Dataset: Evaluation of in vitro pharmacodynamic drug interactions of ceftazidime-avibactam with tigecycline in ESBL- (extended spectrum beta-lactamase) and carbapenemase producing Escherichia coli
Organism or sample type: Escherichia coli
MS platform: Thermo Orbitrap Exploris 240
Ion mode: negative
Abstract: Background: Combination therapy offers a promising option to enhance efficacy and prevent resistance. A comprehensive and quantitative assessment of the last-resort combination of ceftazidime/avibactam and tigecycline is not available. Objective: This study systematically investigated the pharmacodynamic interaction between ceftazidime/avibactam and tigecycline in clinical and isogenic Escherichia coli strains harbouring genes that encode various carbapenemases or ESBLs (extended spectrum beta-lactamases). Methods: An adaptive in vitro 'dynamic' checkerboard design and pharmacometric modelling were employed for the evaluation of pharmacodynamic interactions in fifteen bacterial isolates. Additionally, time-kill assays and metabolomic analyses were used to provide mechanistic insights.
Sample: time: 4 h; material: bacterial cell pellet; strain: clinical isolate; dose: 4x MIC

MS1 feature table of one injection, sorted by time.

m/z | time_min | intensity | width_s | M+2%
170.0865 | 4.85 | 1.6e5 | 6 | -
132.8682 | 4.87 | 6.8e5 | 4 | -
150.0424 | 4.87 | 1.8e5 | 7 | -
136.8634 | 4.87 | 1.7e5 | 40 | -
125.9006 | 4.87 | 7.8e4 | 26 | -
151.0264 | 4.89 | 7.4e4 | 3 | -
355.1881 | 4.90 | 1.1e5 | 30 | -
170.0871 | 4.91 | 2.8e5 | 6 | -
170.0842 | 4.91 | 7.8e4 | 2 | -
241.1196 | 4.91 | 7.2e4 | 8 | -
171.0954 | 4.93 | 1.3e6 | 8 | -
170.1218 | 4.93 | 2.2e5 | 5 | -
170.0613 | 4.93 | 1.9e5 | 6 | -
572.2281 | 4.93 | 7.3e4 | 11 | -
73.0296 | 4.94 | 8.1e5 | 3 | -
255.0696 | 4.94 | 4.6e5 | 18 | -
344.0576 | 4.94 | 1.8e5 | 12 | -
312.1038 | 4.94 | 1.5e5 | 14 | -
357.1534 | 4.94 | 1.2e5 | 11 | -
461.1505 | 4.94 | 8.7e4 | 14 | -
388.0744 | 4.94 | 8.1e4 | 14 | -
376.1537 | 4.95 | 2.1e5 | 13 | -
308.1269 | 4.95 | 8.1e4 | 13 | -
321.1014 | 4.95 | 7.7e4 | 13 | -
169.0887 | 4.96 | 1.6e6 | 8 | -
153.0655 | 4.96 | 1.3e6 | 9 | 2
305.9559 | 4.96 | 3.2e5 | 12 | 44
303.9589 | 4.96 | 2.5e5 | 13 | -
228.0507 | 4.96 | 1.4e5 | 18 | -
254.0705 | 4.96 | 1.3e5 | 8 | -
328.0815 | 4.96 | 1.0e5 | 15 | -
357.1755 | 4.96 | 9.3e4 | 15 | -
274.0934 | 4.96 | 6.9e4 | 10 | -
363.1736 | 4.97 | 6.2e5 | 12 | -
379.1475 | 4.97 | 3.7e5 | 11 | -
423.1822 | 4.97 | 1.1e5 | 10 | -
179.0384 | 4.97 | 1.1e5 | 20 | -
346.0544 | 4.97 | 7.8e4 | 14 | -
252.0951 | 4.98 | 6.7e5 | 18 | -
445.1765 | 4.98 | 9.5e4 | 13 | -
268.0690 | 4.99 | 2.8e5 | 18 | -
170.0979 | 4.99 | 2.7e5 | 7 | -
171.0891 | 4.99 | 1.7e5 | 11 | -
147.0454 | 4.99 | 1.5e5 | 12 | -
346.0273 | 4.99 | 1.5e5 | 15 | -
170.0989 | 4.99 | 1.1e5 | 3 | -
271.0436 | 4.99 | 1.0e5 | 19 | -
170.0632 | 4.99 | 8.2e4 | 8 | -
61.0182 | 5.00 | 2.3e6 | 15 | -
290.0996 | 5.00 | 1.3e5 | 10 | -
227.1040 | 5.01 | 4.1e5 | 11 | -
170.0881 | 5.01 | 3.0e5 | 6 | -
295.2644 | 5.01 | 9.8e4 | 61 | -
278.0007 | 5.01 | 8.8e4 | 29 | -
73.0296 | 5.02 | 8.5e5 | 13 | -
61.0181 | 5.05 | 2.2e6 | 3 | -
330.1860 | 5.07 | 1.4e5 | 14 | -
170.8334 | 5.08 | 5.1e5 | 13 | -
346.1600 | 5.09 | 8.7e4 | 11 | -
268.2365 | 5.09 | 8.0e4 | 125 | -
61.0181 | 5.11 | 2.1e6 | 2 | -
61.9891 | 5.14 | 1.1e5 | 2 | -
61.0203 | 5.15 | 7.1e4 | 6 | -
243.0624 | 5.16 | 3.6e5 | 10 | -
221.8008 | 5.16 | 1.6e5 | 25 | -
137.0823 | 5.17 | 1.0e5 | 6 | -
137.1258 | 5.17 | 9.3e4 | 8 | -
231.1352 | 5.17 | 8.1e4 | 24 | -
137.1011 | 5.19 | 1.3e5 | 6 | -
233.0926 | 5.20 | 1.0e5 | 9 | -
219.1078 | 5.21 | 8.7e5 | 14 | -
136.1014 | 5.22 | 8.5e5 | 12 | -
343.1662 | 5.22 | 2.1e5 | 12 | -
313.9313 | 5.22 | 1.1e5 | 13 | -
272.9686 | 5.22 | 9.5e4 | 15 | -
350.1904 | 5.22 | 7.0e4 | 7 | -
235.0818 | 5.23 | 3.0e5 | 14 | -
279.1164 | 5.23 | 2.1e5 | 14 | -
290.1813 | 5.23 | 1.9e5 | 10 | -
223.7987 | 5.23 | 1.3e5 | 41 | -
282.2521 | 5.23 | 1.2e5 | 130 | -
235.9538 | 5.23 | 1.2e5 | 34 | -
357.2076 | 5.23 | 1.1e5 | 9 | 15
336.1489 | 5.23 | 6.9e4 | 9 | -
61.0182 | 5.24 | 2.2e6 | 12 | -
131.0909 | 5.24 | 3.8e5 | 11 | -
297.1985 | 5.24 | 3.1e5 | 10 | -
316.0789 | 5.24 | 1.7e5 | 11 | -
313.1725 | 5.24 | 1.7e5 | 10 | -
306.1553 | 5.24 | 9.5e4 | 10 | -
228.0646 | 5.24 | 9.3e4 | 14 | -
212.0907 | 5.25 | 2.1e5 | 14 | -
295.0939 | 5.25 | 1.4e5 | 15 | -
379.2022 | 5.25 | 7.2e4 | 11 | -
195.0633 | 5.26 | 8.8e4 | 11 | -
73.0296 | 5.28 | 7.2e5 | 11 | -
225.7961 | 5.28 | 8.6e4 | 38 | -
61.0182 | 5.29 | 2.0e6 | 2 | -
106.0412 | 5.30 | 4.8e5 | 2 | -
179.0384 | 5.30 | 1.2e5 | 21 | -
164.0580 | 5.30 | 1.1e5 | 11 | -
61.0182 | 5.31 | 2.2e6 | 8 | -
156.9911 | 5.31 | 3.9e5 | 217 | -
156.9911 | 5.37 | 4.4e5 | 3 | -
61.0182 | 5.39 | 2.1e6 | 3 | -
201.8484 | 5.41 | 1.5e5 | 11 | -
170.8335 | 5.42 | 1.4e6 | 16 | -
201.0257 | 5.42 | 1.2e6 | 44 | -
174.8293 | 5.42 | 2.6e5 | 16 | -
176.8263 | 5.43 | 8.2e4 | 8 | -
132.8680 | 5.44 | 4.8e5 | 10 | -
73.0296 | 5.45 | 6.0e5 | 7 | -
209.9493 | 5.45 | 1.1e5 | 48 | -
179.0384 | 5.45 | 1.0e5 | 5 | -
180.9238 | 5.46 | 1.4e5 | 18 | -
61.0182 | 5.49 | 2.1e6 | 4 | -
274.0935 | 5.50 | 1.2e5 | 8 | -
176.8264 | 5.50 | 9.5e4 | 5 | -
337.0895 | 5.50 | 8.7e4 | 9 | -
227.1403 | 5.53 | 3.4e5 | 19 | -
61.0182 | 5.54 | 2.0e6 | 5 | -
89.0245 | 5.54 | 3.0e5 | 66 | -
61.0182 | 5.55 | 2.1e6 | 3 | -
65.0146 | 5.55 | 2.1e5 | 110 | -
179.0383 | 5.58 | 9.9e4 | 8 | -
137.1012 | 5.61 | 9.9e4 | 4 | -
136.8634 | 5.62 | 1.2e5 | 8 | -
272.9685 | 5.65 | 1.3e5 | 16 | -
219.1078 | 5.66 | 7.3e5 | 14 | -
343.1660 | 5.66 | 1.2e5 | 10 | -
270.9715 | 5.66 | 1.1e5 | 15 | -
89.0245 | 5.67 | 2.9e5 | 9 | -
61.0183 | 5.68 | 2.1e6 | 2 | -
295.0938 | 5.68 | 1.8e5 | 13 | -
136.8634 | 5.68 | 1.3e5 | 12 | -
313.1724 | 5.68 | 1.2e5 | 11 | -
357.2075 | 5.68 | 1.0e5 | 9 | -
136.1013 | 5.69 | 7.7e5 | 6 | -
235.0817 | 5.69 | 3.0e5 | 14 | -
279.1163 | 5.69 | 2.3e5 | 12 | -
297.1984 | 5.69 | 1.9e5 | 11 | -
136.1077 | 5.69 | 1.2e5 | 11 | 23
222.0823 | 5.70 | 2.4e5 | 17 | -
132.8680 | 5.73 | 4.9e5 | 18 | -
179.0383 | 5.73 | 1.1e5 | 17 | -
61.0182 | 5.74 | 2.1e6 | 4 | -
156.9910 | 5.77 | 5.2e5 | 13 | -
61.0182 | 5.79 | 2.2e6 | 8 | -
201.8484 | 5.79 | 1.8e5 | 11 | -
170.8334 | 5.80 | 1.8e6 | 9 | 50
168.8365 | 5.80 | 1.2e6 | 18 | -
197.8524 | 5.80 | 1.1e6 | 32 | 25
195.8554 | 5.80 | 9.8e5 | 29 | -
174.8274 | 5.80 | 1.7e5 | 8 | 68
61.0182 | 5.81 | 2.0e6 | 3 | -
174.8292 | 5.82 | 3.4e5 | 24 | -
180.9238 | 5.84 | 1.5e5 | 21 | -
156.9911 | 5.86 | 5.7e5 | 6 | -
61.0182 | 5.87 | 2.1e6 | 5 | -
296.0738 | 5.88 | 2.6e5 | 8 | -
203.0828 | 5.89 | 1.2e5 | 11 | -
154.0578 | 5.91 | 2.6e5 | 17 | -
170.0921 | 5.94 | 6.0e5 | 4 | -
61.0182 | 5.95 | 2.0e6 | 2 | -
73.0296 | 5.95 | 4.7e5 | 4 | -
155.8744 | 5.95 | 7.1e4 | 19 | -
89.0245 | 5.96 | 3.5e5 | 21 | -
235.9739 | 5.96 | 3.3e5 | 86 | -
154.0578 | 5.97 | 3.6e5 | 4 | -
236.9715 | 5.97 | 8.9e4 | 74 | -
179.0384 | 5.97 | 8.6e4 | 6 | -
61.0182 | 5.98 | 2.1e6 | 3 | -
201.0257 | 5.98 | 1.7e6 | 32 | -
217.0032 | 5.98 | 1.2e6 | 46 | -
170.0921 | 5.98 | 5.9e5 | 2 | -
132.8680 | 5.98 | 5.4e5 | 8 | -
134.8651 | 5.98 | 2.8e5 | 38 | -
136.8634 | 5.98 | 1.4e5 | 15 | -
227.1040 | 5.98 | 7.0e4 | 7 | -
130.0875 | 5.99 | 3.3e5 | 6 | -
283.0287 | 5.99 | 8.8e4 | 25 | -
176.0931 | 6.00 | 4.2e5 | 12 | -
170.0921 | 6.01 | 5.9e5 | 38 | -
61.0182 | 6.04 | 2.1e6 | 3 | -
61.0182 | 6.06 | 2.0e6 | 4 | -
156.9911 | 6.07 | 5.9e5 | 27 | -
83.0252 | 6.07 | 3.1e5 | 29 | -
234.9760 | 6.07 | 2.1e5 | 84 | -
106.0412 | 6.07 | 2.0e5 | 2 | -
176.8264 | 6.08 | 1.9e5 | 6 | -
80.9169 | 6.08 | 1.0e5 | 2 | -
78.9189 | 6.08 | 9.7e4 | 2 | -
212.7860 | 6.11 | 1.5e6 | 3 | -
239.8050 | 6.12 | 5.8e5 | 7 | -
61.0182 | 6.13 | 2.1e6 | 4 | -
202.0265 | 6.13 | 2.0e5 | 85 | -
212.7860 | 6.14 | 1.9e6 | 5 | -
217.0032 | 6.14 | 1.3e6 | 36 | -
218.7784 | 6.14 | 1.1e6 | 7 | -
241.8025 | 6.14 | 9.7e5 | 7 | 70
220.7768 | 6.14 | 4.0e5 | 7 | -
240.9699 | 6.14 | 3.0e5 | 73 | -
245.7984 | 6.14 | 2.3e5 | 7 | -
179.0384 | 6.14 | 1.0e5 | 10 | -
256.7355 | 6.15 | 8.8e5 | 5 | -
222.7651 | 6.15 | 7.6e5 | 6 | -
304.6806 | 6.15 | 6.5e5 | 4 | 60
73.0296 | 6.15 | 5.4e5 | 9 | -
264.7264 | 6.15 | 4.3e5 | 5 | -
302.6829 | 6.15 | 3.9e5 | 4 | -
287.7499 | 6.15 | 2.8e5 | 5 | 49
285.7523 | 6.15 | 2.6e5 | 5 | -
308.6764 | 6.15 | 1.9e5 | 4 | -
242.9667 | 6.15 | 1.8e5 | 73 | -
169.8499 | 6.15 | 1.4e5 | 7 | -
300.6850 | 6.15 | 1.3e5 | 4 | -
283.7545 | 6.15 | 1.1e5 | 5 | -
187.0101 | 6.15 | 9.4e4 | 97 | 21
224.7631 | 6.16 | 5.5e5 | 6 | -
80.9169 | 6.16 | 5.4e5 | 6 | -
78.9190 | 6.16 | 5.3e5 | 6 | -
220.7671 | 6.16 | 2.7e5 | 6 | -
226.7612 | 6.16 | 1.2e5 | 6 | -
266.7239 | 6.16 | 7.8e4 | 5 | -
203.0233 | 6.17 | 2.3e5 | 86 | -
165.8947 | 6.17 | 1.5e5 | 6 | -
167.8518 | 6.17 | 1.2e5 | 6 | -
244.9655 | 6.17 | 1.2e5 | 72 | -
377.8219 | 6.17 | 9.9e4 | 4 | -
337.8676 | 6.17 | 9.8e4 | 6 | -
219.7789 | 6.17 | 9.7e4 | 7 | -
61.0182 | 6.18 | 2.2e6 | 7 | -
333.8720 | 6.18 | 3.2e5 | 6 | 75
331.8745 | 6.18 | 1.8e5 | 6 | -
163.8968 | 6.18 | 1.5e5 | 6 | -
379.8195 | 6.18 | 7.8e4 | 5 | -
178.8156 | 6.19 | 7.2e5 | 10 | -
176.8176 | 6.19 | 5.2e5 | 9 | -
180.8132 | 6.19 | 2.5e5 | 9 | -
282.0847 | 6.19 | 1.4e5 | 7 | -
182.8108 | 6.20 | 7.3e4 | 9 | -
232.1193 | 6.20 | 7.2e4 | 6 | -
154.0601 | 6.21 | 1.7e5 | 4 | -
179.0384 | 6.23 | 1.1e5 | 14 | -
235.9538 | 6.23 | 8.7e4 | 12 | -
230.0470 | 6.23 | 7.8e4 | 13 | -
296.0694 | 6.24 | 1.7e5 | 13 | -
217.1196 | 6.24 | 8.0e4 | 11 | -
289.9217 | 6.25 | 9.3e5 | 9 | -
291.9193 | 6.25 | 4.8e5 | 8 | 38
176.8263 | 6.25 | 2.5e5 | 6 | -
281.9109 | 6.25 | 9.4e4 | 9 | -
287.9247 | 6.26 | 7.8e5 | 9 | -
239.0354 | 6.26 | 4.3e5 | 14 | -
172.8323 | 6.26 | 3.8e5 | 19 | -
356.1722 | 6.26 | 1.7e5 | 14 | -
312.0471 | 6.26 | 1.3e5 | 12 | -
162.9401 | 6.26 | 9.2e4 | 92 | -
255.0094 | 6.26 | 8.7e4 | 14 | -
148.0440 | 6.27 | 1.1e6 | 11 | 7
236.0609 | 6.27 | 5.7e5 | 14 | -
156.0536 | 6.27 | 4.5e5 | 11 | -
153.0545 | 6.27 | 4.2e5 | 11 | -
331.1048 | 6.27 | 3.2e5 | 9 | -
347.0789 | 6.27 | 1.8e5 | 9 | -
153.0608 | 6.27 | 1.8e5 | 10 | 49
346.0272 | 6.27 | 1.0e5 | 10 | -
391.1138 | 6.27 | 8.1e4 | 9 | -
325.0910 | 6.27 | 7.5e4 | 9 | -
132.8680 | 6.28 | 6.3e5 | 9 | -
134.8651 | 6.28 | 3.5e5 | 10 | -
252.0348 | 6.28 | 2.5e5 | 13 | -
212.0164 | 6.28 | 1.7e5 | 13 | -
136.8634 | 6.28 | 1.7e5 | 18 | -
283.9078 | 6.28 | 1.3e5 | 7 | -
88.0405 | 6.28 | 9.4e4 | 11 | -
328.0234 | 6.28 | 8.0e4 | 8 | -
290.9226 | 6.28 | 7.6e4 | 7 | -
105.0510 | 6.29 | 1.0e5 | 9 | -
437.2146 | 6.30 | 1.2e5 | 4 | -
61.0183 | 6.31 | 2.1e6 | 3 | -
281.0992 | 6.31 | 1.8e6 | 6 | 1
351.9709 | 6.31 | 1.7e5 | 6 | -
254.0803 | 6.32 | 1.8e5 | 6 | -
353.9679 | 6.33 | 2.1e5 | 6 | 50
61.0182 | 6.34 | 2.1e6 | 10 | -
89.0245 | 6.36 | 5.2e5 | 21 | -
156.9911 | 6.39 | 5.4e5 | 7 | -
171.8345 | 6.40 | 2.6e5 | 13 | -
89.0245 | 6.41 | 5.8e5 | 6 | -
132.8680 | 6.42 | 4.8e5 | 5 | -
201.8484 | 6.42 | 2.5e5 | 22 | -
179.0383 | 6.42 | 8.0e4 | 3 | -
197.8524 | 6.43 | 1.5e6 | 27 | 25
195.8554 | 6.43 | 1.3e6 | 26 | -
173.8315 | 6.43 | 2.9e5 | 31 | -
175.8285 | 6.43 | 9.0e4 | 33 | -
61.0182 | 6.44 | 2.1e6 | 4 | -
73.0296 | 6.44 | 5.2e5 | 14 | -
85.9997 | 6.44 | 7.2e4 | 88 | -
174.8292 | 6.46 | 1.1e6 | 34 | -
179.0383 | 6.47 | 8.8e4 | 6 | -
176.8263 | 6.48 | 3.8e5 | 29 | -
156.9911 | 6.52 | 5.5e5 | 30 | -
61.0182 | 6.53 | 2.1e6 | 8 | -
328.0457 | 6.53 | 1.7e5 | 5 | -
61.9890 | 6.53 | 1.0e5 | 3 | -
136.8634 | 6.53 | 9.9e4 | 4 | -
168.8385 | 6.53 | 8.4e4 | 5 | -
137.1047 | 6.54 | 6.7e5 | 3 | -
160.0618 | 6.58 | 1.2e5 | 6 | -
137.1047 | 6.59 | 6.4e5 | 11 | -
61.0183 | 6.60 | 1.9e6 | 3 | -
132.8681 | 6.60 | 4.4e5 | 13 | -
180.9238 | 6.62 | 7.0e4 | 29 | -
61.0182 | 6.63 | 2.1e6 | 9 | -
116.0719 | 6.64 | 1.0e5 | 21 | -
136.8634 | 6.65 | 1.2e5 | 9 | -
179.0383 | 6.65 | 9.5e4 | 7 | -
171.8345 | 6.68 | 1.9e5 | 8 | -
132.8680 | 6.69 | 4.3e5 | 16 | -
121.0886 | 6.73 | 1.6e6 | 2 | -
179.0383 | 6.74 | 9.6e4 | 8 | -
61.0182 | 6.75 | 2.0e6 | 3 | -
119.9472 | 6.75 | 1.3e5 | 31 | -
165.0195 | 6.76 | 2.8e5 | 4 | -
288.1932 | 6.76 | 1.5e5 | 6 | -
264.1486 | 6.76 | 9.8e4 | 6 | 34
73.0296 | 6.77 | 6.7e5 | 16 | -
137.1047 | 6.77 | 5.0e5 | 6 | -
134.8948 | 6.79 | 3.8e5 | 4 | -
61.0182 | 6.81 | 2.1e6 | 3 | -
61.9878 | 6.81 | 1.1e5 | 3 | -
179.0383 | 6.82 | 9.9e4 | 4 | -
116.0719 | 6.83 | 2.2e6 | 5 | -
171.8344 | 6.83 | 1.3e5 | 2 | -
61.9889 | 6.83 | 1.1e5 | 3 | -
213.1247 | 6.84 | 2.5e5 | 6 | -
172.8323 | 6.84 | 2.5e5 | 19 | -
83.0252 | 6.85 | 3.3e5 | 29 | -
106.0412 | 6.85 | 2.8e5 | 3 | -
121.0898 | 6.85 | 1.5e5 | 3 | -
198.0750 | 6.85 | 9.9e4 | 13 | -
121.0297 | 6.86 | 4.9e5 | 4 | -
120.0853 | 6.90 | 4.2e5 | 8 | -
155.0020 | 6.91 | 3.0e5 | 139 | -
219.0657 | 6.91 | 1.3e5 | 14 | -
203.0918 | 6.92 | 3.2e5 | 14 | -
356.1721 | 6.92 | 1.5e5 | 18 | -
121.0856 | 6.92 | 9.2e4 | 9 | -
179.0473 | 6.92 | 8.7e4 | 13 | -
106.0412 | 6.93 | 2.9e5 | 2 | -
134.8948 | 6.94 | 7.2e5 | 15 | -
120.0853 | 6.94 | 4.5e5 | 5 | -
132.8680 | 6.94 | 4.0e5 | 4 | -
136.8918 | 6.94 | 2.3e5 | 14 | -
143.0352 | 6.94 | 1.8e5 | 3 | -
73.0296 | 6.95 | 7.3e5 | 14 | -
194.9061 | 6.95 | 1.6e5 | 15 | -
135.8950 | 6.95 | 8.5e4 | 15 | -
121.9442 | 6.95 | 7.0e4 | 27 | -
137.1048 | 6.96 | 4.3e5 | 4 | -
116.9287 | 6.99 | 1.1e5 | 18 | -
173.8314 | 6.99 | 1.0e5 | 6 | -
170.8334 | 7.00 | 2.0e6 | 3 | -
61.0182 | 7.01 | 1.9e6 | 3 | -
171.0665 | 7.01 | 5.4e5 | 5 | -
119.9472 | 7.01 | 1.9e5 | 21 | -
163.8406 | 7.02 | 2.0e5 | 4 | -
127.0015 | 7.02 | 2.0e5 | 89 | -
165.8376 | 7.02 | 1.9e5 | 4 | -
209.9492 | 7.02 | 1.8e5 | 3 | 13
190.8595 | 7.02 | 1.1e5 | 7 | -
286.9122 | 7.02 | 1.0e5 | 6 | -
192.8565 | 7.02 | 8.1e4 | 6 | -
179.0383 | 7.04 | 1.1e5 | 17 | -
187.1090 | 7.04 | 7.0e4 | 7 | -
156.9911 | 7.05 | 5.8e5 | 6 | -
132.8680 | 7.05 | 4.4e5 | 5 | -
158.9393 | 7.06 | 9.9e4 | 38 | -
106.0412 | 7.07 | 1.3e5 | 3 | -
68.0143 | 7.07 | 7.1e4 | 86 | -
176.8263 | 7.09 | 3.6e5 | 4 | -
187.0100 | 7.10 | 8.5e4 | 19 | 18
119.0730 | 7.12 | 2.0e6 | 4 | -
137.1047 | 7.12 | 4.8e5 | 11 | -
73.0296 | 7.12 | 4.7e5 | 4 | -
257.1145 | 7.15 | 1.4e5 | 4 | -
125.9005 | 7.15 | 7.8e4 | 21 | -
196.0593 | 7.16 | 1.3e5 | 11 | -
137.1047 | 7.17 | 5.1e5 | 5 | -
89.0245 | 7.17 | 4.9e5 | 7 | -
201.0761 | 7.17 | 1.9e5 | 11 | -
256.0679 | 7.17 | 9.3e4 | 12 | -
283.0287 | 7.17 | 9.0e4 | 17 | -
121.0886 | 7.18 | 1.5e6 | 3 | -
156.9911 | 7.18 | 8.7e5 | 8 | -
132.8680 | 7.18 | 5.2e5 | 9 | -
247.9230 | 7.18 | 3.1e5 | 10 | -
179.0383 | 7.18 | 1.1e5 | 10 | -
